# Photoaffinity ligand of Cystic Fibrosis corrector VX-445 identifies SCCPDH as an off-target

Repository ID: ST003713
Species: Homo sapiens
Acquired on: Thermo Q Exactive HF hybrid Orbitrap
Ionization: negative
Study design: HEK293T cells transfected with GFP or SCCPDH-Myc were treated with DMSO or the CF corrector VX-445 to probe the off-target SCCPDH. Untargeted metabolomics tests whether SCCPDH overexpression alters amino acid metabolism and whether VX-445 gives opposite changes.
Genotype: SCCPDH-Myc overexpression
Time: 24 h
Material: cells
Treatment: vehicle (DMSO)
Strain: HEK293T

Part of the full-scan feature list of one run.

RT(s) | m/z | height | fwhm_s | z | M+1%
264 | 209.934 | 2.8e4 | 8 | - | -
264 | 172.957 | 5.2e4 | 6 | - | -
264 | 90.010 | 4.8e4 | 3 | - | -
264 | 286.912 | 4.1e4 | 8 | - | -
264 | 140.975 | 3.6e4 | 7 | - | -
264 | 431.016 | 3.5e4 | 3 | - | -
264 | 439.003 | 2.6e4 | 1 | - | -
264 | 217.083 | 2.6e4 | 6 | - | -
264 | 153.000 | 2.6e4 | 9 | - | -
264 | 220.853 | 2.4e4 | 5 | - | -
264 | 263.889 | 2.4e4 | 12 | - | -
264 | 87.973 | 2.3e4 | 7 | - | -
264 | 524.300 | 7.4e4 | 7 | - | -
264 | 174.946 | 5.7e4 | 9 | - | -
264 | 381.019 | 3.3e4 | 8 | - | -
264 | 213.871 | 2.6e4 | 7 | - | -
264 | 232.924 | 2.3e4 | 4 | - | -
265 | 174.953 | 4.0e4 | 7 | - | -
265 | 194.905 | 2.5e4 | 6 | - | -
265 | 208.934 | 1.9e5 | 8 | - | -
265 | 187.072 | 7.3e4 | 5 | - | -
265 | 223.900 | 4.4e4 | 14 | - | -
265 | 302.710 | 3.0e4 | 9 | - | -
265 | 317.830 | 4.9e4 | 8 | - | -
265 | 283.817 | 2.5e4 | 9 | - | -
265 | 153.868 | 2.3e5 | 1 | - | -
265 | 166.832 | 2.1e5 | 14 | - | -
265 | 136.891 | 9.2e4 | 11 | - | -
265 | 342.680 | 6.3e4 | 9 | - | -
265 | 260.816 | 4.5e4 | 14 | - | -
265 | 299.016 | 4.2e4 | 11 | - | -
265 | 319.002 | 3.9e4 | 2 | - | -
265 | 154.947 | 3.1e4 | 6 | - | -
265 | 288.908 | 3.0e4 | 8 | - | -
265 | 265.851 | 2.8e4 | 6 | - | -
265 | 306.704 | 2.7e4 | 7 | - | -
266 | 142.972 | 2.7e4 | 8 | - | -
266 | 210.930 | 5.9e4 | 6 | - | -
266 | 213.879 | 2.8e4 | 3 | - | -
266 | 155.865 | 1.5e5 | 11 | - | -
266 | 367.003 | 4.0e4 | 4 | - | -
266 | 217.012 | 2.9e4 | 6 | - | -
266 | 180.859 | 2.6e4 | 8 | - | -
266 | 139.870 | 2.3e4 | 13 | - | -
266 | 166.017 | 1.5e5 | 10 | - | -
266 | 249.019 | 3.7e4 | 3 | - | -
266 | 236.929 | 3.6e4 | 4 | - | -
266 | 145.013 | 2.9e4 | 6 | - | -
266 | 172.831 | 2.4e4 | 7 | - | -
266 | 413.025 | 2.4e4 | 9 | - | -
267 | 191.816 | 4.9e4 | 7 | - | -
267 | 335.796 | 3.4e4 | 6 | - | -
267 | 344.677 | 2.8e4 | 9 | - | -
267 | 445.012 | 2.3e4 | 4 | - | -
267 | 160.837 | 5.0e4 | 2 | - | -
267 | 162.834 | 4.7e4 | 3 | - | -
267 | 338.686 | 4.0e4 | 9 | - | -
267 | 186.998 | 2.4e4 | 10 | - | -
267 | 221.842 | 1.3e5 | 13 | - | -
267 | 195.805 | 3.2e4 | 1 | - | -
267 | 128.996 | 2.9e4 | 8 | - | -
267 | 297.823 | 2.6e4 | 3 | - | -
267 | 285.814 | 2.5e4 | 2 | - | -
267 | 196.028 | 2.5e4 | 7 | - | -
267 | 519.010 | 2.4e4 | 4 | - | -
268 | 210.931 | 4.0e4 | 3 | - | -
268 | 337.029 | 3.2e4 | 2 | - | -
268 | 333.800 | 2.9e4 | 10 | - | -
268 | 171.845 | 2.6e4 | 5 | - | -
268 | 285.000 | 5.2e4 | 13 | - | -
268 | 177.912 | 4.0e4 | 8 | - | -
268 | 144.991 | 2.8e4 | 6 | - | -
268 | 212.927 | 2.7e4 | 7 | - | -
268 | 215.032 | 2.4e4 | 11 | - | -
268 | 304.707 | 3.4e4 | 9 | - | -
268 | 302.991 | 3.2e4 | 3 | - | -
268 | 223.839 | 2.8e4 | 9 | - | -
268 | 173.842 | 2.4e4 | 5 | - | -
268 | 417.000 | 2.3e4 | 6 | - | -
268 | 163.839 | 2.2e5 | 14 | - | -
268 | 219.845 | 2.1e5 | 13 | - | -
268 | 315.833 | 6.7e4 | 9 | - | -
268 | 174.839 | 6.1e4 | 14 | - | -
268 | 160.838 | 5.6e4 | 2 | - | -
268 | 195.805 | 4.1e4 | 6 | - | -
268 | 160.836 | 3.9e4 | 4 | - | -
268 | 463.022 | 3.2e4 | 14 | - | -
268 | 363.029 | 2.6e4 | 13 | - | -
269 | 256.822 | 1.3e5 | 13 | - | -
269 | 202.997 | 4.3e4 | 11 | - | -
269 | 154.868 | 3.6e4 | 3 | - | -
269 | 136.861 | 3.2e4 | 3 | - | -
269 | 254.990 | 2.9e4 | 7 | - | -
269 | 134.943 | 3.9e4 | 13 | - | -
269 | 188.981 | 3.5e4 | 4 | - | -
269 | 170.829 | 2.6e4 | 6 | - | -
269 | 177.844 | 2.4e4 | 7 | - | -
269 | 171.004 | 2.4e4 | 8 | - | -
269 | 185.006 | 2.6e4 | 4 | - | -
269 | 78.959 | 1.1e5 | 12 | - | -
270 | 297.869 | 3.4e4 | 4 | - | -
270 | 202.802 | 3.0e4 | 7 | - | -
270 | 130.888 | 2.4e4 | 6 | - | -
270 | 118.899 | 2.3e4 | 11 | - | -
270 | 132.945 | 1.4e5 | 12 | - | -
270 | 346.056 | 3.0e4 | 8 | - | -
270 | 159.844 | 2.3e5 | 4 | - | -
270 | 253.827 | 1.4e5 | 13 | - | -
270 | 197.811 | 1.1e5 | 4 | - | -
270 | 197.814 | 6.0e4 | 2 | - | -
270 | 299.866 | 3.3e4 | 6 | - | -
270 | 417.000 | 2.3e4 | 3 | - | -
270 | 197.802 | 5.8e4 | 5 | - | -
270 | 195.805 | 5.1e4 | 3 | - | -
270 | 176.836 | 2.5e4 | 14 | - | -
270 | 117.018 | 2.5e4 | 3 | - | -
271 | 168.831 | 1.7e5 | 13 | - | -
271 | 268.801 | 3.0e4 | 4 | - | -
271 | 211.874 | 3.6e4 | 15 | - | -
271 | 137.873 | 3.3e4 | 9 | - | -
271 | 227.140 | 2.4e4 | 5 | - | -
271 | 119.907 | 2.2e4 | 4 | - | -
271 | 116.003 | 1.8e5 | 4 | - | -
271 | 199.035 | 5.9e4 | 3 | - | -
271 | 254.997 | 2.4e4 | 2 | - | -
271 | 96.922 | 9.1e4 | 6 | - | -
271 | 150.886 | 5.6e4 | 4 | - | -
271 | 280.070 | 4.4e4 | 3 | - | -
271 | 152.002 | 2.4e4 | 12 | - | -
272 | 118.000 | 1.2e5 | 4 | - | -
272 | 221.902 | 1.2e5 | 16 | - | -
272 | 70.946 | 1.0e5 | 8 | - | -
272 | 72.943 | 8.2e4 | 9 | - | -
272 | 320.998 | 2.5e4 | 58 | - | -
272 | 159.844 | 1.5e5 | 2 | - | -
272 | 209.833 | 1.4e5 | 3 | - | -
272 | 197.038 | 6.3e4 | 3 | - | -
272 | 152.883 | 5.6e4 | 4 | - | -
272 | 256.994 | 3.7e4 | 3 | - | -
272 | 283.068 | 3.0e4 | 8 | - | -
272 | 300.991 | 2.6e4 | 27 | - | -
272 | 179.840 | 1.5e5 | 3 | - | -
272 | 183.834 | 5.4e4 | 3 | - | -
272 | 161.849 | 4.8e4 | 3 | - | -
272 | 163.846 | 4.6e4 | 3 | - | -
272 | 215.886 | 3.5e4 | 3 | - | -
272 | 278.073 | 3.0e4 | 3 | - | -
272 | 258.991 | 2.5e4 | 3 | - | -
273 | 181.837 | 1.6e5 | 3 | - | -
273 | 123.877 | 2.3e4 | 2 | - | -
273 | 154.927 | 3.4e4 | 3 | - | -
273 | 198.808 | 2.3e5 | 3 | 1 | 14
273 | 127.869 | 2.0e5 | 3 | - | -
273 | 203.798 | 9.5e4 | 7 | - | -
273 | 203.844 | 3.2e4 | 3 | - | -
274 | 439.684 | 2.1e5 | 1 | - | -
274 | 443.678 | 1.7e5 | 1 | - | -
274 | 164.839 | 1.6e5 | 2 | 1 | 11
274 | 116.928 | 1.2e5 | 3 | - | -
274 | 469.712 | 1.2e5 | 1 | - | -
274 | 467.715 | 1.0e5 | 1 | - | -
274 | 100.933 | 7.9e4 | 1 | - | -
274 | 471.709 | 7.2e4 | 1 | - | -
274 | 215.868 | 7.2e4 | 2 | - | -
274 | 437.687 | 6.9e4 | 1 | - | -
274 | 445.675 | 6.4e4 | 1 | - | -
274 | 213.889 | 5.3e4 | 4 | - | -
274 | 469.781 | 4.8e4 | 1 | - | -
274 | 217.865 | 4.6e4 | 2 | - | -
274 | 129.866 | 3.6e4 | 4 | - | -
274 | 506.708 | 3.1e4 | 1 | - | -
274 | 473.707 | 2.3e4 | 1 | - | -
274 | 504.711 | 2.2e4 | 1 | - | -
275 | 119.946 | 2.7e4 | 7 | - | -
276 | 317.830 | 4.5e4 | 4 | - | -
276 | 315.833 | 5.9e4 | 4 | - | -
276 | 106.041 | 4.8e4 | 1 | - | -
276 | 187.860 | 6.1e4 | 2 | - | -
276 | 126.880 | 2.8e4 | 5 | - | -
276 | 102.956 | 3.6e4 | 5 | - | -
277 | 189.858 | 4.9e4 | 6 | - | -
277 | 187.860 | 7.6e4 | 4 | - | -
277 | 141.867 | 2.8e4 | 4 | - | -
278 | 134.865 | 7.6e4 | 24 | - | -
278 | 136.862 | 6.4e4 | 10 | - | -
278 | 106.040 | 4.6e4 | 1 | - | -
278 | 170.833 | 3.0e4 | 6 | - | -
279 | 134.864 | 1.3e5 | 24 | - | -
279 | 267.997 | 3.7e4 | 5 | - | -
279 | 189.059 | 1.2e5 | 2 | - | -
279 | 287.981 | 2.5e4 | 5 | - | -
280 | 210.038 | 5.3e4 | 6 | - | -
280 | 246.015 | 3.8e4 | 6 | - | -
280 | 146.938 | 3.6e4 | 13 | - | -
281 | 278.026 | 3.4e4 | 6 | - | -
281 | 399.102 | 3.3e4 | 4 | - | -
281 | 421.084 | 2.8e4 | 4 | - | -
281 | 144.066 | 8.1e4 | 7 | - | -
281 | 326.049 | 2.2e4 | 4 | - | -
281 | 128.035 | 1.4e5 | 7 | - | -
281 | 256.044 | 2.7e4 | 7 | - | -
281 | 170.045 | 5.0e4 | 7 | - | -
281 | 231.014 | 2.9e4 | 3 | - | -
281 | 172.962 | 2.5e4 | 6 | - | -
281 | 102.056 | 2.3e4 | 6 | - | -
282 | 71.014 | 2.8e4 | 6 | - | -
282 | 182.990 | 3.7e4 | 6 | - | -
283 | 599.321 | 2.3e5 | 7 | 1 | 28
285 | 271.062 | 1.1e5 | 10 | - | -
285 | 597.306 | 5.7e4 | 6 | 1 | 31
286 | 271.070 | 3.5e4 | 10 | - | -
287 | 146.965 | 4.3e4 | 11 | - | -
287 | 130.992 | 4.1e4 | 39 | - | -
287 | 410.191 | 2.7e4 | 6 | - | -
288 | 264.060 | 4.8e4 | 9 | - | -
288 | 349.013 | 3.5e4 | 23 | - | -
288 | 367.004 | 3.0e4 | 23 | - | -
288 | 142.992 | 2.4e4 | 21 | - | -
288 | 142.050 | 3.2e4 | 4 | - | -
288 | 116.995 | 2.8e4 | 19 | - | -
288 | 194.988 | 2.7e4 | 44 | - | -
288 | 274.089 | 1.8e5 | 10 | 1 | 14
288 | 435.192 | 1.0e5 | 7 | 1 | 26
288 | 116.050 | 6.9e4 | 7 | - | -
288 | 170.987 | 5.4e4 | 40 | - | -
288 | 128.996 | 3.1e4 | 18 | - | -
289 | 393.035 | 4.1e4 | 7 | - | -
289 | 572.292 | 2.5e4 | 4 | - | -
289 | 205.095 | 2.4e4 | 6 | - | -
289 | 373.010 | 4.4e4 | 18 | - | -
289 | 176.997 | 4.4e4 | 16 | - | -
289 | 308.998 | 4.4e4 | 41 | - | -
289 | 432.173 | 4.4e4 | 7 | - | -
289 | 355.020 | 4.1e4 | 19 | - | -
289 | 305.023 | 3.1e4 | 17 | - | -
289 | 337.029 | 2.8e4 | 14 | - | -
289 | 301.012 | 2.6e4 | 19 | - | -
289 | 249.019 | 2.5e4 | 9 | - | -
289 | 447.027 | 2.4e4 | 20 | - | -
289 | 190.993 | 2.3e4 | 8 | - | -
289 | 129.019 | 1.3e5 | 9 | - | -
289 | 299.016 | 3.7e4 | 12 | - | -
289 | 174.128 | 2.4e4 | 7 | - | -
289 | 252.994 | 3.8e4 | 8 | - | -
289 | 423.007 | 2.8e4 | 20 | - | -
289 | 379.231 | 2.4e4 | 4 | - | -
290 | 413.210 | 6.4e4 | 6 | 1 | 27
290 | 409.217 | 4.7e4 | 4 | 1 | 25
290 | 285.000 | 4.6e4 | 20 | - | -
290 | 185.006 | 2.6e4 | 12 | - | -
290 | 477.205 | 2.3e4 | 6 | - | -
290 | 154.088 | 1.4e5 | 8 | 1 | 11
290 | 571.289 | 7.2e4 | 5 | - | -
290 | 232.059 | 6.7e4 | 11 | - | -
290 | 146.045 | 5.6e4 | 6 | - | -
290 | 207.107 | 5.3e4 | 8 | - | -
290 | 127.000 | 2.7e4 | 9 | - | -
290 | 103.040 | 2.5e4 | 9 | - | -
290 | 401.213 | 2.4e4 | 8 | - | -
290 | 273.017 | 4.2e4 | 18 | - | -
290 | 165.074 | 1.5e5 | 8 | - | -
290 | 381.019 | 3.2e4 | 17 | - | -
290 | 368.999 | 3.1e4 | 20 | - | -
291 | 267.010 | 4.6e4 | 11 | - | -
291 | 437.023 | 3.2e4 | 19 | - | -
291 | 154.992 | 2.8e4 | 18 | - | -
291 | 486.179 | 2.3e4 | 7 | - | -
291 | 269.005 | 2.2e4 | 11 | - | -
291 | 187.941 | 9.1e4 | 13 | - | -
291 | 181.991 | 8.4e4 | 7 | - | -
291 | 259.001 | 5.1e4 | 19 | - | -
291 | 209.004 | 3.8e4 | 14 | - | -
291 | 184.007 | 2.6e4 | 4 | - | -
291 | 463.022 | 2.5e4 | 19 | - | -
291 | 131.009 | 2.3e4 | 6 | - | -
291 | 144.991 | 5.1e4 | 16 | - | -
291 | 241.010 | 5.0e4 | 14 | - | -
291 | 101.024 | 4.8e4 | 9 | - | -
291 | 341.004 | 4.3e4 | 32 | - | -
291 | 317.007 | 4.2e4 | 20 | - | -
291 | 352.185 | 3.6e4 | 6 | - | -
291 | 401.005 | 3.3e4 | 18 | - | -
291 | 162.998 | 3.0e4 | 20 | - | -
291 | 258.109 | 2.6e4 | 4 | - | -
291 | 483.009 | 2.5e4 | 37 | - | -
291 | 359.056 | 1.8e5 | 8 | - | -
291 | 179.055 | 3.4e4 | 8 | - | -
291 | 383.015 | 3.1e4 | 19 | - | -
291 | 236.999 | 2.4e4 | 13 | - | -
292 | 323.013 | 4.6e4 | 24 | - | -
292 | 174.125 | 4.3e4 | 8 | - | -
292 | 232.932 | 3.8e4 | 13 | - | -
292 | 449.007 | 2.6e4 | 19 | - | -
292 | 268.110 | 2.5e4 | 8 | - | -
292 | 358.995 | 2.4e4 | 27 | - | -
292 | 92.996 | 1.0e5 | 20 | - | -
292 | 226.995 | 4.4e4 | 18 | - | -
292 | 342.076 | 3.1e4 | 12 | - | -
292 | 257.100 | 2.5e4 | 5 | - | -
292 | 152.996 | 4.0e4 | 20 | - | -
292 | 387.026 | 3.0e4 | 19 | - | -
292 | 286.996 | 2.7e4 | 18 | - | -
292 | 333.018 | 2.6e4 | 19 | - | -
292 | 431.016 | 2.6e4 | 23 | - | -
292 | 186.998 | 2.5e4 | 22 | - | -
292 | 202.993 | 2.2e4 | 17 | - | -
292 | 235.003 | 4.3e4 | 20 | - | -
292 | 188.998 | 3.4e4 | 24 | - | -
292 | 159.029 | 2.9e4 | 4 | - | -
292 | 159.007 | 2.6e4 | 8 | - | -
292 | 513.019 | 2.4e4 | 10 | - | -
293 | 172.957 | 3.0e4 | 9 | - | -
293 | 217.029 | 2.3e4 | 7 | - | -
293 | 465.018 | 2.7e4 | 25 | - | -
293 | 415.021 | 2.6e4 | 20 | - | -
294 | 146.987 | 3.8e4 | 39 | - | -
294 | 433.012 | 3.1e4 | 17 | - | -
294 | 353.004 | 2.6e4 | 19 | - | -
294 | 369.035 | 2.5e4 | 8 | - | -
294 | 318.052 | 2.4e4 | 12 | - | -
294 | 230.080 | 2.3e4 | 5 | - | -
294 | 269.055 | 1.0e5 | 4 | - | -
294 | 145.013 | 1.0e5 | 8 | - | -
294 | 215.032 | 6.6e4 | 8 | - | -
294 | 291.007 | 5.4e4 | 23 | - | -
294 | 233.078 | 3.3e4 | 5 | - | -
294 | 180.989 | 2.8e4 | 27 | - | -
294 | 451.002 | 2.5e4 | 14 | - | -
294 | 172.118 | 2.6e4 | 2 | - | -
294 | 331.023 | 2.2e4 | 19 | - | -
294 | 94.995 | 4.3e4 | 26 | - | -
294 | 308.097 | 4.1e4 | 6 | - | -
294 | 271.052 | 3.7e4 | 4 | - | -
294 | 143.045 | 3.1e4 | 5 | - | -
295 | 242.078 | 2.9e4 | 5 | - | -
295 | 296.074 | 4.9e4 | 5 | - | -
296 | 160.841 | 6.0e4 | 5 | - | -
296 | 154.061 | 9.7e4 | 4 | - | -
296 | 162.838 | 5.5e4 | 5 | - | -
297 | 174.033 | 3.0e4 | 6 | - | -
298 | 334.998 | 3.4e4 | 21 | - | -
299 | 176.044 | 1.5e5 | 6 | 1 | 9
299 | 115.003 | 6.4e4 | 6 | - | -
300 | 268.963 | 8.5e4 | 6 | - | -
300 | 156.030 | 8.1e4 | 6 | - | -
300 | 349.089 | 5.9e4 | 4 | - | -
300 | 220.987 | 4.7e4 | 7 | - | -
300 | 188.981 | 4.1e4 | 8 | - | -
300 | 175.037 | 4.7e4 | 6 | - | -
300 | 202.997 | 4.3e4 | 6 | - | -
300 | 114.019 | 1.3e5 | 6 | - | -
300 | 112.040 | 8.6e4 | 6 | - | -
300 | 372.074 | 4.1e4 | 5 | - | -
300 | 302.991 | 2.6e4 | 7 | - | -
301 | 393.053 | 7.3e4 | 6 | 1 | 18
301 | 568.101 | 7.7e4 | 5 | - | -
301 | 399.010 | 2.7e4 | 22 | - | -
301 | 132.029 | 3.1e4 | 6 | - | -
302 | 130.086 | 2.2e5 | 2 | - | -
302 | 273.966 | 5.7e4 | 6 | - | -
302 | 264.010 | 8.6e4 | 9 | - | -
302 | 415.035 | 3.1e4 | 11 | - | -
302 | 242.028 | 7.4e4 | 8 | - | -
302 | 139.051 | 2.8e4 | 6 | - | -
302 | 174.046 | 2.3e4 | 6 | - | -
303 | 231.999 | 2.5e4 | 9 | - | -
303 | 130.087 | 1.3e5 | 3 | - | -
304 | 259.018 | 2.8e4 | 9 | - | -
304 | 331.998 | 2.3e4 | 12 | - | -
305 | 243.062 | 6.4e4 | 5 | 1 | 12
305 | 197.066 | 8.5e4 | 15 | 1 | 7
305 | 325.065 | 3.7e4 | 4 | - | -
306 | 187.037 | 7.4e4 | 12 | - | -
307 | 347.047 | 4.9e4 | 6 | - | -
307 | 280.104 | 7.8e4 | 5 | 1 | 12
307 | 136.862 | 6.5e4 | 14 | - | -
307 | 247.994 | 3.1e4 | 5 | - | -
307 | 257.078 | 6.7e4 | 4 | - | -
308 | 308.099 | 1.1e5 | 6 | - | -
308 | 213.013 | 8.7e4 | 6 | - | -
308 | 430.084 | 4.8e4 | 4 | - | -
308 | 196.022 | 1.8e5 | 7 | 1 | 6
308 | 253.908 | 4.7e4 | 5 | - | -
308 | 227.960 | 3.6e4 | 5 | - | -
308 | 255.905 | 3.1e4 | 5 | - | -
309 | 106.041 | 4.5e4 | 1 | - | -
309 | 164.835 | 3.5e4 | 8 | - | -
309 | 187.990 | 2.2e4 | 7 | - | -
310 | 160.841 | 1.1e5 | 8 | - | -
310 | 185.993 | 6.6e4 | 7 | - | -
310 | 162.838 | 1.1e5 | 8 | - | -
311 | 130.086 | 2.1e5 | 2 | - | -
313 | 157.011 | 2.8e4 | 6 | - | -
313 | 189.034 | 2.6e4 | 12 | - | -
313 | 248.960 | 2.4e4 | 5 | - | -
313 | 102.957 | 3.1e4 | 6 | - | -
313 | 119.034 | 2.4e4 | 7 | - | -
314 | 146.965 | 3.9e4 | 6 | - | -
314 | 242.052 | 3.7e4 | 5 | - | -
314 | 174.955 | 2.6e4 | 17 | - | -
